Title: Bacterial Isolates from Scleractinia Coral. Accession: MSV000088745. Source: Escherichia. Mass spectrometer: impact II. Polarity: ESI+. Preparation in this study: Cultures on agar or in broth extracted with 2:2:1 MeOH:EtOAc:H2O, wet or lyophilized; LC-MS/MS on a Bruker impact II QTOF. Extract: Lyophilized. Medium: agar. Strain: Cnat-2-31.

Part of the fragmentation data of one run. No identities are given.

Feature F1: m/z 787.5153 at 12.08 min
86.096[3]
156.033[98]
184.073[100]
394.262[36]

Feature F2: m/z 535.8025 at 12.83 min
86.097[15]
125.000[8]
184.073[100]
192.957[4]

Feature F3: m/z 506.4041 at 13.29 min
72.080[5]
104.107[100]
132.102[19]
506.404[64]

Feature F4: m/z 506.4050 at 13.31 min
72.080[2]
104.107[100]
132.102[17]
506.404[39]

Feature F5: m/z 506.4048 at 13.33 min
104.107[100]
132.102[19]
506.404[41]

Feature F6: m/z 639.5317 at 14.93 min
70.065[5]
116.070[34]
406.331[50]
639.529[100]

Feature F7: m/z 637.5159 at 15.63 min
70.065[5]
116.071[35]
406.332[61]
637.513[100]

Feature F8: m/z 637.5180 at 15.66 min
70.065[5]
116.071[33]
406.331[56]
637.513[100]

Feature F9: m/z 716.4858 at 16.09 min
86.096[4]
115.087[15]
125.000[3]
184.073[100]
716.484[21]

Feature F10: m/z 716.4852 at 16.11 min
86.096[4]
115.087[11]
124.999[3]
184.073[100]
716.484[22]

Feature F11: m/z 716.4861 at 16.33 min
70.065[4]
86.096[5]
115.087[17]
125.000[3]
184.074[100]
716.485[23]

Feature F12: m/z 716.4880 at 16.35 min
70.065[5]
115.087[21]
125.000[5]
184.073[100]
716.484[23]
